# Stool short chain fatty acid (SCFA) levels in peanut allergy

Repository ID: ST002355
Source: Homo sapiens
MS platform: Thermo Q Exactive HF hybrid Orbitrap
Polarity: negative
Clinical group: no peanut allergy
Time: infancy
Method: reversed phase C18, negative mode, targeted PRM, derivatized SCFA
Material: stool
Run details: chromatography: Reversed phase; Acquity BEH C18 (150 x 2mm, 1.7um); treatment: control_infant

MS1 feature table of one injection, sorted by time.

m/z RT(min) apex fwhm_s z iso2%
385.939 6.51 5.6e3 6 - -
337.152 6.51 5.0e3 1 - -
463.896 6.51 5.0e3 8 - -
174.914 6.52 1.5e4 6 - -
273.135 6.52 5.6e3 27 - -
398.887 6.52 5.4e3 4 - -
384.894 6.52 4.9e3 2 - -
295.905 6.52 4.7e3 8 - -
160.915 6.52 8.6e3 7 - -
389.892 6.52 6.8e3 26 - -
430.929 6.52 5.6e3 8 - -
360.858 6.52 4.8e3 15 - -
173.045 6.52 4.8e3 4 - -
161.893 6.52 4.8e3 12 - -
438.874 6.53 7.5e3 63 - -
156.066 6.53 5.7e3 21 - -
250.916 6.53 5.1e3 7 - -
180.812 6.53 5.1e3 10 - -
345.902 6.53 4.9e3 5 - -
153.932 6.53 4.8e3 12 - -
176.883 6.53 4.7e3 2 - -
217.108 6.53 6.0e3 5 - -
243.087 6.53 5.4e3 5 - -
252.099 6.53 1.8e4 4 - -
191.931 6.53 5.9e3 4 - -
236.104 6.53 4.7e3 1 - -
242.875 6.54 6.0e3 12 - -
198.885 6.54 5.2e3 2 - -
306.938 6.54 4.9e3 3 - -
171.831 6.54 5.9e3 6 - -
288.915 6.54 4.7e3 3 - -
160.914 6.55 7.6e3 2 - -
226.110 6.55 4.9e3 4 - -
334.066 6.55 7.4e3 3 - -
179.980 6.55 6.8e3 19 - -
236.936 6.55 6.8e3 23 - -
299.096 6.55 5.3e3 3 - -
206.057 6.56 1.5e4 3 - -
314.874 6.56 6.6e3 15 - -
266.910 6.56 6.2e3 46 - -
385.939 6.56 5.7e3 14 - -
191.930 6.56 4.8e3 5 - -
256.895 6.56 6.0e3 2 - -
239.129 6.56 4.8e3 6 - -
207.984 6.56 4.8e3 12 - -
263.890 6.56 4.7e3 7 - -
179.034 6.57 2.3e4 3 - -
247.022 6.57 8.1e3 3 - -
261.892 6.57 7.4e3 61 - -
278.078 6.57 5.5e3 2 - -
160.914 6.58 7.3e3 3 - -
336.041 6.59 6.6e3 2 - -
174.996 6.59 1.4e4 12 - -
250.083 6.59 1.1e4 3 - -
235.990 6.59 9.9e3 14 - -
204.892 6.59 5.8e3 3 - -
445.191 6.60 8.6e3 2 - -
310.051 6.60 6.5e3 2 - -
299.114 6.60 5.9e3 16 - -
191.931 6.61 5.8e3 4 - -
238.890 6.61 5.0e3 10 - -
174.085 6.61 5.1e3 2 - -
238.083 6.62 1.7e4 3 - -
204.956 6.62 5.3e3 7 - -
196.894 6.62 5.1e3 4 - -
160.914 6.62 7.7e3 2 - -
168.948 6.62 7.5e3 7 - -
259.119 6.62 5.9e3 2 - -
273.924 6.62 5.7e3 20 - -
176.900 6.62 4.9e3 3 - -
352.873 6.62 4.9e3 4 - -
345.902 6.63 6.1e3 9 - -
255.033 6.63 6.1e3 21 - -
225.002 6.63 5.1e3 12 - -
263.890 6.63 5.0e3 2 - -
189.076 6.64 6.3e3 7 - -
256.895 6.64 5.8e3 2 - -
201.113 6.65 5.0e3 5 - -
191.930 6.65 5.1e3 4 - -
200.129 6.65 5.1e3 12 - -
160.914 6.66 9.4e3 4 - -
433.837 6.66 5.5e3 4 - -
468.897 6.66 5.5e3 8 - -
243.087 6.66 5.4e3 14 - -
202.918 6.66 5.3e3 8 - -
309.964 6.66 5.0e3 2 - -
252.099 6.67 7.5e3 4 - -
398.887 6.67 5.6e3 12 - -
385.880 6.67 5.4e3 3 - -
158.892 6.67 5.0e3 6 - -
168.923 6.67 4.9e3 9 - -
430.929 6.67 5.2e3 1 - -
171.831 6.68 7.4e3 7 - -
200.940 6.68 6.0e3 27 - -
189.870 6.68 5.2e3 12 - -
367.907 6.68 4.9e3 5 - -
349.116 6.69 8.0e3 3 - -
180.812 6.69 6.5e3 11 - -
384.894 6.69 5.2e3 2 - -
172.982 6.69 5.0e3 7 - -
